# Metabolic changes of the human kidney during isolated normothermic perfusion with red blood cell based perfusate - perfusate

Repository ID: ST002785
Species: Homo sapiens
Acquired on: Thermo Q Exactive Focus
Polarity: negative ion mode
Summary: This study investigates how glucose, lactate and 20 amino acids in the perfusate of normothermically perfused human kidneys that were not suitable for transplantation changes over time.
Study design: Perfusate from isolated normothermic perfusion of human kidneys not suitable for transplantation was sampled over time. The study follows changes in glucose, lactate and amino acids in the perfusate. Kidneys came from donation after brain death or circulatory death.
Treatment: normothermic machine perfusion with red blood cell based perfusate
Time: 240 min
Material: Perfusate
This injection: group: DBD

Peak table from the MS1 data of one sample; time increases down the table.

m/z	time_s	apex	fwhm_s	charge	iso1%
339.199	119	2.4e5	8	-	-
339.326	119	5.2e4	4	-	-
381.373	119	4.1e4	4	-	-
353.200	119	3.6e4	8	-	-
136.991	119	3.4e4	7	-	-
353.342	119	3.1e4	3	-	-
329.248	119	3.0e4	1	-	-
303.233	119	2.7e5	3	1	19
208.017	119	1.4e5	5	-	-
309.280	119	1.3e5	3	1	22
363.251	119	5.8e4	2	-	-
116.894	119	3.9e4	8	-	-
341.205	119	3.1e4	2	-	-
248.051	119	3.1e4	6	-	-
311.295	119	1.9e5	3	1	24
224.062	119	1.8e5	4	2	33
367.358	119	1.2e5	4	1	28
365.267	119	1.0e5	2	-	-
327.233	119	8.4e4	2	-	-
343.266	119	7.7e4	2	-	-
305.248	119	6.7e4	4	-	-
307.264	119	6.1e4	3	-	-
341.269	119	5.6e4	4	-	-
395.389	119	5.3e4	4	-	-
339.208	119	4.5e4	2	-	-
298.156	119	3.6e4	7	-	-
186.044	119	3.2e4	6	-	-
76.970	119	3.2e4	7	-	-
345.281	120	2.1e5	2	1	30
171.012	120	1.2e5	4	-	-
343.285	120	1.2e5	2	-	-
166.022	120	1.2e5	10	-	-
315.209	120	1.1e5	2	-	-
341.222	120	1.1e5	2	-	-
309.174	120	7.6e4	8	-	-
375.220	120	6.2e4	2	-	-
297.279	120	5.6e4	2	-	-
116.043	120	5.5e4	21	-	-
329.269	120	5.5e4	2	-	-
277.059	120	5.4e4	11	-	-
344.285	120	5.4e4	2	-	-
133.992	120	5.0e4	6	-	-
210.014	120	4.5e4	7	-	-
225.069	120	4.4e4	4	-	-
266.151	120	4.3e4	8	-	-
250.112	120	4.1e4	8	-	-
305.225	120	3.9e4	2	-	-
266.804	120	3.8e4	15	-	-
295.264	120	3.5e4	3	-	-
273.091	120	2.4e5	5	1	14
267.233	120	2.1e5	2	1	20
313.191	120	1.8e5	2	-	-
337.236	120	1.7e5	2	-	-
124.991	120	1.3e5	9	-	-
118.932	120	1.2e5	9	-	-
277.217	120	8.3e4	2	-	-
289.193	120	8.0e4	2	-	-
197.060	120	7.2e4	8	-	-
268.801	120	7.0e4	18	-	-
539.504	120	6.7e4	1	-	-
315.189	120	6.3e4	1	-	-
192.990	120	5.7e4	7	-	-
302.066	120	4.5e4	9	-	-
349.205	120	4.4e4	2	-	-
116.962	120	4.1e4	7	-	-
337.205	120	3.9e4	3	-	-
202.960	120	3.8e4	11	-	-
204.904	120	3.6e4	6	-	-
365.236	120	3.6e4	2	-	-
119.998	120	3.1e4	13	-	-
252.039	120	3.1e4	11	-	-
278.995	121	1.7e5	2	-	-
239.202	121	1.3e5	2	-	-
215.033	121	1.3e5	8	-	-
327.254	121	1.1e5	3	-	-
349.352	121	9.8e4	2	-	-
223.097	121	9.4e4	2	-	-
159.056	121	9.0e4	5	-	-
326.048	121	8.9e4	9	-	-
301.238	121	8.6e4	2	-	-
511.473	121	8.3e4	1	-	-
280.991	121	7.7e4	3	-	-
315.041	121	7.5e4	8	-	-
312.329	121	7.2e4	2	-	-
289.341	121	7.1e4	2	-	-
336.374	121	6.9e4	3	-	-
209.056	121	6.3e4	2	-	-
152.002	121	6.3e4	3	-	-
131.957	121	5.9e4	9	-	-
510.611	121	5.8e4	1	-	-
187.028	121	5.8e4	2	-	-
137.024	121	5.8e4	2	-	-
158.057	121	5.0e4	6	-	-
169.064	121	4.4e4	7	-	-
542.318	121	4.3e4	1	-	-
185.118	121	3.5e4	15	-	-
295.107	121	3.3e4	7	-	-
238.093	121	3.2e4	7	-	-
441.966	121	3.1e4	2	-	-
258.921	121	2.9e4	8	-	-
